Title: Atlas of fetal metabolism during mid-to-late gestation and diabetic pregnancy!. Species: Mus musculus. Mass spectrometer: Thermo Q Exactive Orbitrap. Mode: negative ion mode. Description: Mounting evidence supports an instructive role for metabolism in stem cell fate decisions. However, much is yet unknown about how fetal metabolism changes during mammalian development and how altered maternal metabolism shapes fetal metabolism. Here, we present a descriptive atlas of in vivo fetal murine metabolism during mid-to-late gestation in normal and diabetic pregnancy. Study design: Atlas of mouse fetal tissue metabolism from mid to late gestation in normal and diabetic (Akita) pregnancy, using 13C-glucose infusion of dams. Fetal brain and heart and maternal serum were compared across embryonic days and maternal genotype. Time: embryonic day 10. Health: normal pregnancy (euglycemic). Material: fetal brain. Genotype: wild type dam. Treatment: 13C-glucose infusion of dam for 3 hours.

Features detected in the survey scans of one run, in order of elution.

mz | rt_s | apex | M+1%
122.9522 | 993 | 5.0e5 | -
189.0080 | 993 | 4.5e5 | -
559.8128 | 993 | 4.2e5 | -
228.9694 | 993 | 4.1e5 | -
579.8085 | 993 | 3.9e5 | -
229.0241 | 993 | 3.3e5 | -
122.9625 | 993 | 2.9e5 | -
228.9311 | 996 | 4.6e7 | 2
294.9029 | 996 | 2.3e7 | 3
334.8955 | 996 | 1.7e7 | 4
162.9588 | 996 | 1.5e7 | 1
400.8669 | 996 | 1.5e7 | 5
312.9136 | 996 | 6.6e6 | 4
272.9213 | 996 | 4.9e6 | 4
440.8594 | 996 | 4.3e6 | 5
347.8850 | 996 | 4.0e6 | 4
367.8811 | 996 | 2.9e6 | 6
506.8307 | 996 | 2.7e6 | 7
612.7949 | 996 | 2.2e6 | 8
378.8851 | 996 | 1.3e6 | -
484.8490 | 996 | 1.1e6 | 6
268.9239 | 996 | 1.1e6 | -
546.8234 | 996 | 9.9e5 | -
824.7237 | 996 | 9.6e5 | 12
356.9032 | 996 | 7.5e5 | -
122.9811 | 996 | 6.8e5 | -
246.9418 | 996 | 6.5e5 | -
100.0002 | 996 | 6.4e5 | -
188.9107 | 996 | 5.4e5 | -
314.8993 | 996 | 4.7e5 | -
930.6883 | 996 | 4.0e5 | -
100.9941 | 996 | 3.4e5 | -
147.9614 | 996 | 3.3e5 | -
368.3829 | 996 | 2.9e5 | 57
100.9877 | 996 | 2.7e5 | -
188.9382 | 999 | 5.7e7 | 2
122.9662 | 999 | 5.6e7 | 1
100.9842 | 999 | 3.7e7 | 1
166.9562 | 999 | 2.2e7 | 2
206.9490 | 999 | 1.5e7 | 2
184.9668 | 999 | 1.5e7 | 2
140.9768 | 999 | 1.4e7 | 1
144.9741 | 999 | 6.6e6 | 2
171.9592 | 999 | 4.5e6 | 2
145.9822 | 999 | 1.7e6 | -
277.9241 | 999 | 1.7e6 | 4
96.9869 | 999 | 1.1e6 | -
80.0104 | 999 | 1.1e6 | -
237.9314 | 999 | 9.4e5 | -
187.9542 | 999 | 4.9e5 | 8
343.8957 | 999 | 4.8e5 | -
82.9733 | 999 | 4.8e5 | -
253.9265 | 999 | 4.8e5 | -
228.8402 | 999 | 3.9e5 | -
165.9721 | 999 | 3.1e5 | -
293.9193 | 999 | 3.1e5 | -
348.3867 | 999 | 2.9e5 | 59
228.9406 | 999 | 2.6e5 | -
229.0197 | 999 | 2.4e5 | -
122.9508 | 1003 | 6.4e5 | -
100.9730 | 1003 | 5.1e5 | -
100.9571 | 1003 | 4.8e5 | -
122.9796 | 1003 | 4.2e5 | -
228.8946 | 1003 | 3.5e5 | -
456.8334 | 1006 | 8.8e5 | 5
355.8720 | 1006 | 6.9e5 | -
522.8048 | 1006 | 5.8e5 | -
408.8541 | 1006 | 5.6e5 | -
375.8681 | 1006 | 4.7e5 | -
628.7689 | 1006 | 4.1e5 | -
500.8232 | 1006 | 3.7e5 | -
122.9829 | 1006 | 3.3e5 | -
562.7971 | 1006 | 3.1e5 | -
310.8770 | 1009 | 5.0e6 | 5
350.8693 | 1009 | 3.0e6 | 4
416.8410 | 1009 | 2.8e6 | 5
372.8771 | 1009 | 3.6e5 | -
394.8591 | 1009 | 3.5e5 | -
328.8873 | 1009 | 3.2e5 | -
363.8591 | 1009 | 2.5e5 | -
244.9051 | 1012 | 8.2e6 | 2
72.9683 | 1012 | 3.6e6 | -
288.8951 | 1012 | 1.5e6 | -
432.8147 | 1012 | 1.2e6 | 6
222.9229 | 1012 | 5.6e5 | -
187.9333 | 1012 | 5.4e5 | -
472.8070 | 1012 | 3.8e5 | -
538.7787 | 1012 | 3.2e5 | -
266.9132 | 1012 | 2.6e5 | -
204.9123 | 1016 | 1.7e7 | 2
326.8508 | 1016 | 2.5e6 | 4
366.8431 | 1016 | 1.3e6 | 3
178.9329 | 1016 | 5.0e5 | -
388.8512 | 1016 | 3.2e5 | -
410.8330 | 1016 | 2.9e5 | -
138.9402 | 1019 | 1.5e7 | 1
182.9303 | 1019 | 8.9e6 | 2
160.9482 | 1019 | 7.8e6 | 2
260.8792 | 1019 | 4.1e6 | 2
200.9409 | 1019 | 3.0e6 | 2
156.9508 | 1019 | 1.9e6 | -
304.8690 | 1019 | 1.3e6 | 4
448.7887 | 1019 | 6.8e5 | -
161.9563 | 1019 | 4.7e5 | -
220.8864 | 1023 | 9.9e6 | 2
154.9142 | 1023 | 2.9e6 | 1
276.8531 | 1023 | 1.5e6 | -
342.8246 | 1023 | 1.4e6 | 3
320.8427 | 1023 | 1.1e6 | -
282.8871 | 1023 | 7.1e5 | -
382.8172 | 1023 | 6.4e5 | -
464.7624 | 1023 | 4.1e5 | -
404.8249 | 1023 | 3.6e5 | -
398.7909 | 1023 | 3.2e5 | -
116.9913 | 1023 | 2.9e5 | -
426.8068 | 1023 | 2.7e5 | -
238.8970 | 1023 | 2.6e5 | -
116.9582 | 1026 | 2.1e7 | 1
72.9683 | 1026 | 5.4e6 | -
198.9043 | 1026 | 4.5e6 | 2
236.8604 | 1026 | 2.5e6 | 2
139.9742 | 1026 | 1.9e6 | -
95.9843 | 1026 | 1.6e6 | -
216.9149 | 1026 | 7.4e5 | -
260.9051 | 1026 | 5.4e5 | -
358.7987 | 1026 | 4.6e5 | -
298.8609 | 1026 | 4.3e5 | -
336.8168 | 1026 | 3.7e5 | -
74.9664 | 1026 | 3.6e5 | -
420.7990 | 1026 | 3.0e5 | -
278.8512 | 1026 | 2.9e5 | -
100.9842 | 1029 | 1.2e7 | -
94.9916 | 1054 | 4.5e5 | -
94.9916 | 1068 | 5.2e5 | -
94.9917 | 1111 | 6.1e5 | -
94.9917 | 1151 | 6.2e5 | -
94.9917 | 1215 | 6.4e5 | -
172.9693 | 1219 | 2.8e5 | -
250.9472 | 1268 | 2.7e5 | -
90.9700 | 1282 | 2.7e5 | -
128.9956 | 1375 | 3.4e5 | -
172.9568 | 1379 | 1.0e6 | -
94.9792 | 1425 | 2.0e6 | -
128.9956 | 1436 | 3.8e5 | -
135.9438 | 1443 | 5.5e5 | 4
128.9956 | 1454 | 3.9e5 | -
128.9955 | 1565 | 4.0e5 | -
94.9792 | 1608 | 1.1e6 | -
128.9956 | 1640 | 4.1e5 | -
